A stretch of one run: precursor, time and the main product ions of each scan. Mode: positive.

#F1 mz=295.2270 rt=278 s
strong (>30%): 259.210 277.212 278.218 279.233
medium (5-30%): 85.068 91.055 123.111 133.103 137.097 146.100 151.096 151.113 161.135 167.075 167.108 173.123 189.110 189.128 190.109 196.141 201.050 203.184 221.144 241.182 258.164 259.182 279.137 293.194

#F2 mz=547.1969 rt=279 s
strong (>30%): 337.103
medium (5-30%): 233.078 234.080 261.104 335.181 337.009 338.107 545.328
weak (<5%): 133.100 165.093 193.117 219.071 227.102 243.149 245.132 261.067 262.116 277.158 307.162 308.164 333.201 339.085 351.225 365.131 403.222 489.250 493.309 545.270

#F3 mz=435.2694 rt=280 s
strong (>30%): 435.272
medium (5-30%): 227.126 233.085 245.148 325.198 401.234 433.260
weak (<5%): 95.040 111.078 121.104 136.109 149.060 159.112 165.090 177.052 193.131 209.129 229.123 229.150 243.181 261.106 278.186 292.199 293.143 295.154 391.173 399.217 417.201

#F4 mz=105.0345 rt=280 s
strong (>30%): 105.033
medium (5-30%): 95.049

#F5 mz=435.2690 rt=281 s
strong (>30%): 189.112 433.229 433.265
medium (5-30%): 141.075 151.118 153.055 165.055 205.122 213.123 220.139 227.130 228.122 229.153 246.141 251.114 259.160 279.197 291.138 335.184 366.148 387.204 411.144 415.171 417.189 417.241 418.271 419.217 433.150

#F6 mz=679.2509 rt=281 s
strong (>30%): 337.105 353.096 365.134
medium (5-30%): 165.049 335.181 335.225 336.185 338.093 347.198 351.182 363.179 365.060 365.206 366.138 367.147 369.104 471.236 677.311 677.358
weak (<5%): 129.032 171.123 290.185 301.150 353.027 363.216 367.224 477.244 631.146

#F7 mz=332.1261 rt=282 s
strong (>30%): 149.060 165.056
medium (5-30%): 97.101 121.031 125.096 150.062 166.060 171.104 185.117 189.110 313.200 313.237
weak (<5%): 95.084 105.033 149.012 190.115 277.217 295.184 313.091 330.110

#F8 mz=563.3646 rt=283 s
strong (>30%): 563.373
medium (5-30%): 233.080 261.101 337.100 353.095 525.260 561.264 561.321 561.349
weak (<5%): 149.070 182.098 192.107 251.120 321.168 323.106 324.190 329.167 338.180 354.097 373.165 375.218 381.219 387.208 401.219 402.062 447.237 545.336 560.332

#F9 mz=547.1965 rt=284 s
strong (>30%): 337.104 338.108
medium (5-30%): 153.086 227.134 233.075 234.087 261.108 277.180 299.195 335.181 337.188 339.104 381.157 408.219 485.178 545.257 545.298
weak (<5%): 95.081 141.088 189.099 194.096 276.131 278.220 283.188 314.137 331.038 365.134 493.292

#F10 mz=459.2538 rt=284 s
strong (>30%): 227.126 233.073 253.146 271.153 441.256 442.251 457.256
medium (5-30%): 192.135 221.124 225.121 245.078 252.133 254.143 261.097 261.180 262.109 265.167 276.206 309.168 339.176 343.169 405.268 421.149 422.254 423.177 439.730 443.253 457.301

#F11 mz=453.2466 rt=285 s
strong (>30%): 453.247
medium (5-30%): 95.048 95.081 99.046 113.095 115.037 224.101 227.126 237.149 288.120 293.144 293.174 337.119 435.241 435.277 451.230 451.257
weak (<5%): 99.080 127.069 149.063 163.102 169.056 185.119 217.124 283.067 327.185 377.215 451.312

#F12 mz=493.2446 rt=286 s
strong (>30%): 493.243
medium (5-30%): 249.150 477.282 491.252 491.294
weak (<5%): 101.040 123.054 133.103 149.054 158.099 173.120 187.093 191.108 193.097 233.080 261.094 265.145 295.102 300.297 305.101 319.174 333.162 378.157 431.345 454.190 458.231 459.305 491.335

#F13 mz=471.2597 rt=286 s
strong (>30%): 227.131 233.079 261.107 453.244
medium (5-30%): 97.099 127.080 163.089 163.121 189.112 209.127 210.106 227.092 228.131 233.148 245.136 262.123 263.122 264.018 267.154 283.158 367.160 437.244 453.173 453.308 454.243 455.221 469.172 469.272

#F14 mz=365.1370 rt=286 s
strong (>30%): 365.135
weak (<5%): 101.064 111.079 123.039 125.097 145.098 167.039 171.107 183.093 184.070 193.171 205.089 217.129 221.051 235.085 249.065 265.103 267.120 275.197 307.320 331.193 345.243 347.175 347.208 349.200 357.245 363.188 363.206

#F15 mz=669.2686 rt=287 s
strong (>30%): 609.246 669.272
medium (5-30%): 169.099 170.107 227.143 287.158 288.169 300.292 337.107 337.203 353.183 369.168 429.200 430.180 489.216 549.208 549.240 610.219 610.259 667.342
weak (<5%): 155.088 195.100 219.072 338.115 490.221 550.258 611.247 667.261

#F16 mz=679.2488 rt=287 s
strong (>30%): 337.104 365.133
medium (5-30%): 261.111 338.068 338.114 351.170 365.234 366.141 367.199 677.316 677.385 677.430
weak (<5%): 97.065 177.036 193.054 273.135 337.013 337.226 339.110 339.203 366.078 367.079 367.147 378.242 409.103 544.719 646.330 662.352

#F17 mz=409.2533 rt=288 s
strong (>30%): 409.254
medium (5-30%): 95.086 99.051 109.056 137.023 152.073 159.121 160.041 187.111 209.105 219.072 233.084 251.129 251.153 253.131 269.083 271.150 279.147 284.159 284.199 290.150 350.148 357.223 373.233 376.151 377.174 407.173 407.203

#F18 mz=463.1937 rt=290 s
strong (>30%): 463.192
medium (5-30%): 121.071 217.082 227.119 227.143 243.086 261.113 387.208 445.301 447.296 461.215 461.259
weak (<5%): 125.099 140.043 163.043 167.092 211.134 217.145 219.053 223.098 237.158 255.159 261.087 269.135 272.163 283.100 305.174 373.214

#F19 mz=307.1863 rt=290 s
strong (>30%): 119.085 289.182 307.185
medium (5-30%): 126.101 137.091 145.088 159.083 167.077 169.107 177.100 187.143 191.095 194.998 235.066 243.143 245.070 245.155 250.113 253.161 261.178 265.014 267.194 271.183 273.178 290.160 291.187 305.144 305.262

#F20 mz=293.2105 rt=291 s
strong (>30%): 189.115 275.201 293.207
medium (5-30%): 85.059 91.044 119.084 137.093 149.061 151.109 154.933 159.118 161.080 166.135 173.139 177.171 183.101 201.146 227.189 229.203 233.150 247.075 249.199 257.188 259.195 275.154 276.205 277.199 277.223

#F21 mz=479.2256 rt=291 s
strong (>30%): 233.081
medium (5-30%): 234.070 269.137 477.259
weak (<5%): 260.123 283.131 288.141 288.170 319.203 352.228 461.205 476.269

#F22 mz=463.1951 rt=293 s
strong (>30%): 463.189
medium (5-30%): 97.070 100.865 109.071 149.059 158.117 173.114 189.132 213.172 217.081 219.080 220.105 224.171 233.075 243.087 265.149 290.144 308.180 329.021 339.212 341.155 341.185 403.229 409.254 444.275 461.211 461.257 461.300

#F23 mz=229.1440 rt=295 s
strong (>30%): 229.148
medium (5-30%): 105.070 109.042 109.105 111.078 119.087 123.078 127.074 135.083 143.069 148.093 149.071 150.069 155.074 155.108 165.134 173.113 175.130 175.147 178.991 193.160 200.202 210.168 211.085 211.168 213.101
weak (<5%): 204.990 212.070

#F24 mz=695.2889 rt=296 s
strong (>30%): 379.203 695.296
medium (5-30%): 161.098 167.089 170.104 179.107 227.133 230.137 235.140 253.154 313.188 338.122 351.180 351.211 365.120 365.135 366.220 379.242 381.201 381.253 409.239 433.162 520.290 635.254 635.280 636.270 693.309 693.386

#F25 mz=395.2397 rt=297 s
strong (>30%): 393.223 395.243
medium (5-30%): 123.119 125.087 129.057 160.991 163.151 167.072 179.988 183.101 191.144 205.158 225.116 226.150 227.043 227.075 233.073 234.121 253.149 265.122 285.067 303.238 314.163 341.238 376.254 377.198 379.219 393.263

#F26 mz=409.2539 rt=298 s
strong (>30%): 409.249
medium (5-30%): 100.047 135.082 135.124 149.051 155.071 169.127 183.107 241.998 247.088 261.108 261.136 265.063 281.121 295.166 305.170 321.132 321.240 327.128 351.219 375.248 375.320 391.245 393.198 394.214 407.175 407.198 407.232

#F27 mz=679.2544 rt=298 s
strong (>30%): 337.106 365.135 366.138
medium (5-30%): 149.096 189.114 335.231 336.988 338.110 677.320 677.369
weak (<5%): 151.081 243.120 260.166 263.086 297.178 331.199 351.186 356.188 359.136 362.138 363.177 363.225 364.221 365.217 366.184 367.142

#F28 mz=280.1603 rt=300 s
strong (>30%): 81.074 93.071 95.080 97.100 101.061 111.107 123.087 131.088 137.093 139.083 179.077 183.097 199.165 203.057 211.171 233.029 235.168 243.051 245.217 260.145 261.136 261.230 263.163 263.188 263.224 264.223 275.074 278.195

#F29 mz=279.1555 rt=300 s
strong (>30%): 279.155
medium (5-30%): 97.098 105.035 111.104 121.099 123.088 142.125 147.074 153.118 173.117 177.065 181.157 201.111 224.192 233.226 261.188 261.221 262.223 277.179
weak (<5%): 105.070 129.076 169.113 177.132 181.095 245.138 259.206 263.039 263.161

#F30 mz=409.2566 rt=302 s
strong (>30%): 409.258
medium (5-30%): 99.045 111.110 183.138 185.133 190.105 195.101 197.119 208.035 223.133 225.018 225.127 235.045 265.189 267.169 286.088 342.076 357.202 358.224 390.247 393.296 394.233 407.170 407.208 407.259
weak (<5%): 233.073 294.139 399.183

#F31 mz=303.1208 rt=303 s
strong (>30%): 303.123
medium (5-30%): 98.962 111.042 113.059 134.109 143.106 151.107 161.128 163.062 165.079 181.078 189.109 197.913 213.081 265.171 267.150 274.102 276.836 277.215 281.159 286.151 301.109 301.135
weak (<5%): 218.110 245.127 266.156 285.213 286.273

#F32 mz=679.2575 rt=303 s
strong (>30%): 337.106 365.137 366.138
medium (5-30%): 253.110 335.225 338.112 351.211 363.171 367.139 367.209 677.408
weak (<5%): 163.053 165.127 213.038 237.143 347.186 349.197 354.070 365.207 367.100 368.219 383.176 387.224 405.218 451.960 478.321 544.124 676.391

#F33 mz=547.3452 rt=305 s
strong (>30%): 337.108
medium (5-30%): 125.098 217.143 233.083 261.108 303.114 335.174 335.218 338.098 387.232 527.335 545.329 545.356 547.347
weak (<5%): 163.077 189.108 227.133 229.102 237.176 245.131 246.142 261.145 307.183 336.944 338.202 365.126 509.321 545.276

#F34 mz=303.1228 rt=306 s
strong (>30%): 303.122
medium (5-30%): 130.122 153.102 163.069 200.088 227.151 240.171 251.136 257.109 272.140 280.171
weak (<5%): 99.940 101.062 109.105 155.108 158.101 225.999 247.112 261.108 281.010 285.010 300.995 301.134

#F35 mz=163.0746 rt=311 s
strong (>30%): 105.035 163.073
medium (5-30%): 93.063 105.070
weak (<5%): 136.035

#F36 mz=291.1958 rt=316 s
strong (>30%): 207.136 291.200
medium (5-30%): 114.102 119.077 127.076 141.067 143.102 164.990 167.070 178.165 181.092 185.066 223.133 233.131 245.182 247.198 261.245 273.124 273.177 275.201 283.017 289.160 289.216
weak (<5%): 273.095

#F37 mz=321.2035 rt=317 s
strong (>30%): 321.203
medium (5-30%): 241.148 279.154 303.236 305.184 313.111 319.166 319.200 319.222 319.322
weak (<5%): 137.135 149.064 160.988 163.057 165.103 165.129 204.111 207.031 207.096 217.149 221.067 221.153 236.079 253.128 259.172 261.189 287.166 303.155

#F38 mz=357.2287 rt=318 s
strong (>30%): 163.076 179.073 357.224
medium (5-30%): 95.048 99.045 105.022 105.070 121.029 135.058 135.089 154.133 157.092 163.051 175.014 181.131 183.077 189.120 191.105 195.101 217.121 243.136 247.128 259.157 277.220 293.256 305.267 337.169 355.278

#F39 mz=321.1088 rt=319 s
strong (>30%): 319.298 321.108
medium (5-30%): 105.060 109.098 127.084 135.120 145.063 146.096 153.090 159.082 161.083 166.137 169.083 217.145 225.029 226.986 245.074 248.158 259.206 270.074 271.118 279.159 287.152 303.235 305.176 313.077 319.172 319.224

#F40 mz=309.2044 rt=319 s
strong (>30%): 193.119 291.198 293.213
medium (5-30%): 95.038 105.077 107.045 121.068 151.118 155.105 157.101 175.095 175.117 179.101 189.106 205.101 209.114 229.165 245.173 246.206 263.204 273.162 273.191 291.130 292.172 292.205 293.163 303.169 307.095

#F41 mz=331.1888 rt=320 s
strong (>30%): 149.059 331.186
medium (5-30%): 105.033 112.122 113.135 143.054 159.111 165.134 173.095 173.113 188.145 193.080 235.172 243.193 247.157 263.104 277.212 293.203 294.211 295.185 295.228 296.234 311.269 312.213 313.165 313.199 314.217 329.170

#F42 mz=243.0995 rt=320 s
strong (>30%): 113.094 115.075 129.093 133.099 169.109 179.172 197.174 207.161 225.187 227.197
medium (5-30%): 123.073 222.930 225.849

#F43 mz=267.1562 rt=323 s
strong (>30%): 267.156
medium (5-30%): 101.066 163.111 164.108 168.039 179.128 195.073 201.080 221.141 247.244 249.136 249.173 257.083
weak (<5%): 179.000 196.006 221.171 245.037 249.194

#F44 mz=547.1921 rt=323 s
strong (>30%): 337.103
medium (5-30%): 233.074 338.110 545.349

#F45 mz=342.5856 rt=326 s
strong (>30%): 105.035 149.061 163.073 283.026
medium (5-30%): 105.012 106.035 150.050 150.065 163.028 164.076 195.012 200.986 212.987 215.128 239.004 257.023 265.018 281.038 282.962 284.031 285.008 323.221 325.194
weak (<5%): 148.980 171.140 189.106 220.995 306.035

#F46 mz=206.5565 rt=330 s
strong (>30%): 105.035
medium (5-30%): 91.044 105.018 106.023 119.077 160.989 182.978 197.016

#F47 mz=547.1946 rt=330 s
strong (>30%): 337.103
medium (5-30%): 233.077 338.108
weak (<5%): 339.106 545.187 545.328 545.350

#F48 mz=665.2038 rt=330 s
strong (>30%): 337.105
medium (5-30%): 338.115 339.111 349.168 349.207 351.128 351.218 351.255 352.131 353.076 371.228 663.293
weak (<5%): 86.079 227.125 277.165 304.144 337.017 351.079 352.259 353.185 353.229 355.277 371.179 388.696 439.270 662.368 663.350 663.408

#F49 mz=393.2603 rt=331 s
strong (>30%): 393.259
medium (5-30%): 133.092 149.025 163.116 195.120 198.986 377.320 391.255
weak (<5%): 101.055 143.100 161.101 166.996 181.127 193.117 196.118 209.150 223.079 239.141 245.148 301.164 313.043 342.050 351.143 359.260 371.213 373.164 373.251 391.173

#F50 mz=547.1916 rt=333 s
strong (>30%): 337.103
medium (5-30%): 233.078 338.105 545.187 545.316
weak (<5%): 335.170 337.224

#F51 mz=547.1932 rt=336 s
strong (>30%): 337.101
medium (5-30%): 233.078 337.031 338.077 338.110 545.356
weak (<5%): 234.079 261.110 339.095 545.239 545.312

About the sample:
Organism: Homo sapiens
Acquired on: maXis
Study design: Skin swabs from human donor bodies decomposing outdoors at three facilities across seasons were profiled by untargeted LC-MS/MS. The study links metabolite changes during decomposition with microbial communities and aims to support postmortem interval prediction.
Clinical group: deceased
Material: skin swab
Method: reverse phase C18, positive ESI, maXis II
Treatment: decomposition of donor body outdoors
Extract: 80% methanol
Project: Postmortem interval prediction using metabolomics - Skin samples during decomposition
Accession: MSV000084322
